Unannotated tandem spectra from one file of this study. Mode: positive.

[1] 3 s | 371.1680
very strong, above 50% of base peak: 254.312 353.201. strong, 20-50%: 118.039. medium, 5-20%: 199.165 224.045 354.272 240.191. weak, below 5%: 361.217 352.324 282.167 355.107 305.347 263.911 241.222.

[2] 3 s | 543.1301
very strong, above 50% of base peak: 533.170. strong, 20-50%: 355.424 524.215 525.322 534.075 520.152. medium, 5-20%: 520.943 526.505 425.353 528.583 468.872 211.017 527.660 534.842 506.399 502.590 200.256 412.384 497.573 356.391 396.060 431.232 507.317 457.176 394.070 395.153 441.265 453.957.

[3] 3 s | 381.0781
very strong, above 50% of base peak: 363.245 372.079 364.302 371.073 156.081. strong, 20-50%: 293.116 233.222 263.254 219.102 235.235 312.058 345.390 262.279 336.687 309.027 226.100 314.824 335.313 372.980 291.268 140.170 225.095 313.988 224.112 321.304 248.203 218.098. medium, 5-20%: 339.774.

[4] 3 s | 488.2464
very strong, above 50% of base peak: 470.292 469.280 156.147. strong, 20-50%: 471.396 444.314 479.165 269.243. medium, 5-20%: 452.335 325.232 404.112 478.250 428.072 358.346 398.289 371.306 443.246 174.130 367.221 445.376 385.872 413.798 326.157 403.188 281.000 357.263 387.254 441.177 388.278.

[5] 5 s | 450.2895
very strong, above 50% of base peak: 402.995 223.014. strong, 20-50%: 381.108 432.136. medium, 5-20%: 330.279 404.021 431.193 261.963 420.274 365.194 246.126 382.130 414.381 328.984 264.070 242.144 433.188 406.273 441.527 224.151. weak, below 5%: 230.142 405.088 390.060 288.276 342.238 389.096 243.075 347.105.

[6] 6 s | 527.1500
very strong, above 50% of base peak: 365.191 347.110 467.207. strong, 20-50%: 509.227. medium, 5-20%: 519.046 366.180 348.252 518.309 468.231 305.270 185.092. weak, below 5%: 407.145 510.156 203.155 423.444 508.430 505.488 496.741.

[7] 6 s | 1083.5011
very strong, above 50% of base peak: 1055.590 1056.533 1039.542 1066.522 1065.601. strong, 20-50%: 1040.591 1064.800 1054.727 1038.738. medium, 5-20%: 954.529 1067.555 1053.576 955.512 1011.532 1022.713 910.556 1037.764 1012.591. weak, below 5%: 996.586 953.681 1021.654 715.370 911.491 926.658 997.583 857.677 760.646 740.420.

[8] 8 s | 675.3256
very strong, above 50% of base peak: 656.336 657.273. strong, 20-50%: 262.053 469.059 614.119 453.157 407.194 658.268 527.237 467.033 630.360. medium, 5-20%: 631.502 452.268 592.054 511.563 638.168 559.280 545.456 632.264 496.337 546.302 520.971 561.220 422.183 584.445 556.260 557.101 665.151.

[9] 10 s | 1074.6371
very strong, above 50% of base peak: 830.504 723.387. strong, 20-50%: 831.511 961.683 724.414. medium, 5-20%: 1056.520 1031.618 479.400 962.743 1002.721 1057.521 1046.557 1045.559 610.455 758.536 1003.701 1029.561 1047.716 1055.491 1030.679 759.635. weak, below 5%: 849.630 848.547 480.387 1001.517 732.517 611.557 1044.823.

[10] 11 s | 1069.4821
very strong, above 50% of base peak: 1041.587 1025.567 1051.575. strong, 20-50%: 1040.672 1042.537 1052.533 1024.616 1026.606 1050.520. medium, 5-20%: 1053.528 940.604 939.773 1039.603 1023.617 997.582 1038.848 1007.600 896.657 941.565 998.626. weak, below 5%: 982.637 746.398 1008.545 843.476 1022.667 912.461 815.660 981.614.

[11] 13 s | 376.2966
very strong, above 50% of base peak: 358.247 357.197 230.152. strong, 20-50%: 359.187 258.250. medium, 5-20%: 246.280 244.086 156.124 140.132 340.370 346.224 245.159 315.031 228.252 292.064 118.044 285.186 261.265 316.242 332.303 288.277 345.313 331.343 359.949 213.197 287.195 367.340 286.275.

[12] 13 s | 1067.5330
very strong, above 50% of base peak: 1039.617 1040.685 1050.518 1023.603 1049.427. strong, 20-50%: 1024.527 1022.842. medium, 5-20%: 938.562 1037.540 1038.828 1051.513 939.629 995.648 1006.593 894.536 1021.620 813.446 699.534 1005.638 744.577 841.448. weak, below 5%: 996.640 937.883 595.410 1031.582 1009.520 993.622 1032.539.

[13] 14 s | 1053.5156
very strong, above 50% of base peak: 1025.518 1009.582. strong, 20-50%: 1035.558 1036.517. medium, 5-20%: 1008.698 1026.573 924.544 1023.532 1010.579 880.613 981.623 730.495 685.502 827.519 991.499. weak, below 5%: 1037.597 925.570 992.541 1034.703 1007.568 966.595 896.650 799.607 623.393 595.393 1018.585 731.579 965.661.

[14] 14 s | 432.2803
very strong, above 50% of base peak: 414.101 246.019 413.442. strong, 20-50%: 223.915 261.906. medium, 5-20%: 415.104 207.066 347.157 302.019 156.114 314.072 422.479 415.968 246.972 371.227 395.222. weak, below 5%: 402.199 248.099 303.148 284.292 387.225 235.239 372.142 342.196 363.218 388.248 225.150 373.253.

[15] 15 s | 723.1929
very strong, above 50% of base peak: 705.347 704.413. strong, 20-50%: 706.401 678.571 679.457 605.468. medium, 5-20%: 610.432 594.419 381.088 453.055 575.425 637.815 576.302 538.022 603.316 661.897 527.320 593.668 602.296 609.399 561.440 687.319 713.678 649.189 707.463 703.800 591.185 500.436.

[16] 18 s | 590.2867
very strong, above 50% of base peak: 572.299 571.306. strong, 20-50%: 245.996 573.314 248.084 427.405. medium, 5-20%: 474.240 475.436 247.009 472.426 442.380 529.470 461.411 443.116 460.373 554.311 458.410 429.182 470.379 546.203 506.091 545.350 421.256 574.484 580.550 553.220 444.378 476.236.

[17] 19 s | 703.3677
very strong, above 50% of base peak: 684.264 685.329. strong, 20-50%: 686.328 580.063 658.184 667.194. medium, 5-20%: 583.347 541.370 659.231 555.186 585.341 693.281 606.528 517.424 619.064 642.064 612.314 556.218 672.140 589.468 454.836 588.416 495.854 641.078 628.369 473.086 602.323 574.297.

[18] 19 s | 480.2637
very strong, above 50% of base peak: 462.212 461.224. strong, 20-50%: 436.141 333.213 463.176. medium, 5-20%: 471.385 366.342 435.244 396.097 444.326 450.342 317.346 383.182 349.275 449.155 331.929 324.193 411.128 464.124 443.299 297.317 408.278 362.382 245.823 348.293 447.317 360.332 350.152.

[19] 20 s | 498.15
very strong, above 50% of base peak: 479.222 480.177 463.117 481.250. strong, 20-50%: 351.229 488.049 439.281 429.162 384.279. medium, 5-20%: 453.228 335.318 437.145 214.931 398.264 337.140 175.164 361.166 380.234 454.359 489.058 394.177 412.474 423.417 440.402 382.309 369.270 336.359 462.272.

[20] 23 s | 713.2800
very strong, above 50% of base peak: 527.255 694.410 543.134 695.377. strong, 20-50%: 208.068 696.347 597.178 612.402 565.089 592.185. medium, 5-20%: 581.327 593.181 526.622 693.753 599.384 669.373 583.324 528.230 598.199 582.369 651.495 595.214 485.062 626.274 682.316 623.465 566.189 544.419.

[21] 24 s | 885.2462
very strong, above 50% of base peak: 867.407 866.379 865.504. strong, 20-50%: 767.447 840.231 868.603 737.298 839.561 669.464 766.441 768.480. medium, 5-20%: 656.335 757.483 621.368 753.596 841.169 750.800 659.445 770.364 837.922 639.149 755.299 791.580 671.562 543.347 660.251 771.488 661.135.

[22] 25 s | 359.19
very strong, above 50% of base peak: 140.153. strong, 20-50%: 340.234 341.190. medium, 5-20%: 342.207 227.209 245.165 292.010 156.124 270.275 312.242 241.215 349.349 313.166 246.019 269.237 328.328 259.097 314.212 243.127 343.332 271.150 211.255 242.260. weak, below 5%: 230.140 263.278 229.270 287.262 212.250.

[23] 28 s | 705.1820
very strong, above 50% of base peak: 687.341 686.380 371.309. strong, 20-50%: 543.192 685.468 372.378 587.213 645.229 688.309 584.270 586.244 660.237 589.345. medium, 5-20%: 657.996 621.160 661.346 362.308 582.179 503.109 590.380 525.292 423.220 668.366 363.095 576.383 558.482 588.285 575.363.

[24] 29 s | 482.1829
very strong, above 50% of base peak: 463.353. strong, 20-50%: 464.209 319.300 465.067 437.241 438.353 451.246. medium, 5-20%: 421.072 452.426 447.183 383.212 423.100 353.316 361.152 368.332 473.128 435.385 422.146 472.197 366.448 354.276 363.224 369.375 436.321 271.154 440.371 244.278 396.919.

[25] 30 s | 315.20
very strong, above 50% of base peak: 297.327. strong, 20-50%: 208.198. medium, 5-20%: 267.178 196.139 296.247. weak, below 5%: 279.262 140.168 212.142 230.137 254.150.

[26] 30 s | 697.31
very strong, above 50% of base peak: 527.201. strong, 20-50%: 678.344 679.353. medium, 5-20%: 596.493 576.246 680.284 414.233 652.338 429.151 581.159 595.825 355.338 549.278 551.177 489.033 566.838 413.144 528.514 634.275 637.224 568.479 625.251 653.346 613.160 567.609. weak, below 5%: 597.407 611.852 661.312.

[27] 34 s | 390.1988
very strong, above 50% of base peak: 371.265 372.211. strong, 20-50%: 272.288 373.151 345.228. medium, 5-20%: 380.658 346.295 275.191 273.274 300.231 262.055 354.272 271.307 235.092 156.183 129.157 305.218 270.228 353.076 306.121 301.200 246.180 244.048 347.276 227.249 230.188 242.252 329.234.

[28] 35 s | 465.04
very strong, above 50% of base peak: 446.219 447.233. strong, 20-50%: 420.273 434.232 419.135. medium, 5-20%: 454.801 242.060 408.495 406.288 262.112 282.308 156.148 246.045 297.297 396.297 238.908 347.275 305.237 404.374 436.364 285.330 335.225 428.293 405.256 350.374 322.189 364.977 435.332.

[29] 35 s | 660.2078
very strong, above 50% of base peak: 641.324 453.053 262.043 643.177. strong, 20-50%: 642.239 469.064 544.368 615.257 245.982 531.325 562.114. medium, 5-20%: 512.234 497.191 433.128 498.250 599.242 616.297 617.059 545.331 436.765 576.009 410.170 575.259 532.335 197.003 447.312 614.304 439.304.

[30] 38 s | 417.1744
very strong, above 50% of base peak: 400.016 399.084 398.287. strong, 20-50%: 261.923 246.022 226.130. medium, 5-20%: 248.095 230.058 303.206 288.118 327.184 386.273 302.197 372.065 380.307 254.214 209.108 356.072 373.156 156.091 247.043 287.177 326.205 197.207 348.134 140.165 381.306 213.047.

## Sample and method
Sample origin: Bacillus
Mass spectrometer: LTQ FT
Material: bacterial colony
Method: nanoDESI LTQ FT
Title: MS/MS networking guided analysis of molecule and gene cluster families - Figure 1
